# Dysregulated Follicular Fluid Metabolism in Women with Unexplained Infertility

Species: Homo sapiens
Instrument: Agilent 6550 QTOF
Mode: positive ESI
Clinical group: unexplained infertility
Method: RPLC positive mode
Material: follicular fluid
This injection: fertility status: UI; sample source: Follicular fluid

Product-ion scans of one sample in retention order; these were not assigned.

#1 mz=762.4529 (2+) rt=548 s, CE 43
100.1116:31 105.0316:69 105.0494:44 105.1066:24 113.0578:63 119.0779:29 123.0395:24 133.0838:28 157.0479:32 167.0573:23 169.0801:38 184.0747:29 195.0987:35 205.1532:30 208.0567:45 233.1237:32 269.1501:23 305.0836:38 313.1339:33 315.1212:49 319.1468:46 344.1506:44 349.1978:41 364.0443:31 412.2492:24 425.2230:100 427.1627:26 439.2022:54 443.2317:47 453.2137:27 477.2189:36 481.2444:37 482.2647:36 485.2423:40 531.2459:24 532.2900:29

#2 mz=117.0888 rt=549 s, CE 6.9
104.0595:100 115.0514:38

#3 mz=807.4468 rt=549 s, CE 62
107.0827:47 163.0747:31 171.0769:24 173.0938:33 175.1071:70 179.1018:28 203.1029:32 229.1154:29 235.1276:89 263.1238:29 265.1306:24 281.1431:28 283.1627:24 299.1592:25 317.1316:25 335.1804:30 345.1680:26 347.1942:31 361.2094:34 365.2014:36 379.2203:35 389.2051:31 393.1990:54 397.2318:29 407.2153:100 417.2022:44 421.2335:25 435.2099:42 439.2397:40 443.2674:26 467.2324:81 471.2676:24 499.2601:49 559.2782:28 605.2819:27 633.3207:34

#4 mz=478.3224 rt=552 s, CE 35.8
104.1044:9 106.9870:13 108.0869:7 109.0998:12 124.9980:98 128.0611:9 129.0665:7 137.0607:6 143.0813:22 144.0818:12 157.0969:7 161.0932:7 163.0115:100 166.0406:8 166.0601:37 181.0218:12 181.0356:5 187.1595:7 195.0791:6 197.0911:12 218.1065:8 230.1273:8 233.1282:6 234.1302:5 283.2687:6 284.1401:5 285.1506:8 294.1499:5 296.2059:11 311.2076:13 329.1473:6 353.2351:6 360.1453:5 371.1957:5 419.2587:8 478.3221:14

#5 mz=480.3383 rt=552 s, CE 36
104.1050:57 105.1076:13 106.9857:10 109.0980:10 111.1146:4 115.0726:4 124.9969:100 136.9960:6 143.0814:6 163.0128:79 164.0165:8 165.0674:4 166.0594:48 167.0596:6 181.0226:26 182.0257:4 184.0705:34 185.0691:4 192.1057:3 195.1166:4 218.1035:4 240.0943:9 240.1063:6 272.1085:4 277.1286:3 283.2560:6 305.1439:3 419.2472:11 478.3222:12

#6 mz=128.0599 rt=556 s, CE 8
102.0451:6 103.0459:3 115.0537:1 116.0570:1 128.0596:100

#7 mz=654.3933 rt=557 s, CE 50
105.0347:67 119.0819:68 121.0435:37 131.0828:95 137.0909:51 138.0550:33 145.0821:35 145.0975:34 161.0932:50 165.0987:38 165.1186:46 169.0965:87 171.0774:100 171.1050:42 183.1174:35 195.1136:70 199.1078:37 202.1266:34 203.1379:43 217.1151:45 219.1107:33 223.1453:42 229.0517:47 232.1189:40 239.0962:38 241.1562:47 242.0713:40 265.0634:43 267.1368:34 285.1618:37 287.1771:39 321.0844:37 347.1737:38 358.2170:41 366.0645:41 418.2393:38

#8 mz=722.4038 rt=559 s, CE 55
119.0824:55 121.0620:34 131.0820:58 143.0805:100 171.0779:45 173.0924:27 175.1076:61 177.1257:24 182.1062:24 183.1155:35 185.0928:29 195.1088:26 201.0860:32 203.1030:53 205.1184:25 207.1133:27 211.1071:48 233.1288:37 237.1228:23 243.1338:60 251.1387:25 261.1201:40 263.1238:61 271.1248:24 275.1543:51 297.1517:25 301.1291:24 387.2264:27 397.2115:45 411.1891:26 411.2322:27 415.2214:59 425.2052:36 429.2761:28 439.2192:36 443.2122:53

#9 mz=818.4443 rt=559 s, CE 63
110.0258:65 123.0363:48 123.1111:46 124.0463:38 149.0546:44 163.1187:66 167.0668:85 189.0850:70 207.1033:48 210.0831:78 225.1182:49 227.1036:38 231.1119:40 239.1400:60 259.1277:46 267.1313:52 287.1183:100 311.1220:43 325.1348:41 329.1328:54 333.1618:82 359.1906:86 363.1873:58 373.1652:41 377.2007:46 423.2144:74 433.1914:50 437.2393:54 451.2001:64 493.2385:61 511.2553:49 521.2487:42 631.2985:76 671.8029:41 815.3991:70 816.4112:47

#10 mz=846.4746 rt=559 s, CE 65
105.0316:42 110.0294:97 115.0737:68 126.0951:86 129.0648:81 154.0812:81 157.0654:66 162.9506:42 225.1245:31 227.1372:36 243.1728:87 244.1401:65 247.1310:33 288.1475:43 291.1678:94 300.8393:13 307.3556:36 315.1529:56 327.1545:100 331.1419:32 351.1839:54 359.1965:32 380.1212:24 387.1856:26 401.1826:53 451.2436:30 457.2112:47 465.2365:15 469.2112:63 473.1611:37 479.2441:46 573.2787:24 843.3894:25

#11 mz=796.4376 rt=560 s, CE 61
105.0357:40 105.0675:59 121.0626:63 123.0793:56 131.0825:41 133.1002:42 143.0855:85 146.9760:38 147.1125:45 163.1040:51 171.1129:70 178.0736:36 179.0877:37 183.1113:68 191.0936:47 199.1080:100 209.1286:50 229.1202:40 237.0851:42 245.1100:48 251.1003:73 257.1178:37 263.1183:70 279.1287:51 287.1972:36 290.1772:39 333.1770:37 336.1023:38 345.1588:42 357.1599:37 362.1802:37 367.1874:37 379.1964:51 516.2700:52 535.3079:41 740.4500:45

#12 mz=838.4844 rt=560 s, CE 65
107.0837:41 110.0360:41 121.0992:100 123.0399:47 138.0647:85 143.0806:67 150.0929:37 163.1156:56 165.1226:35 171.1171:54 178.1282:48 195.1527:36 197.1230:46 199.1078:43 201.1259:42 203.1035:43 203.1379:35 223.1037:57 241.1149:60 243.1300:61 257.1735:33 259.0937:41 267.1369:34 309.1233:57 324.1372:38 332.1504:43 334.1808:52 354.2247:43 359.1767:34 361.1331:40 377.2178:36 394.2352:33 435.2245:48 436.2108:43 457.2504:41 485.2551:44
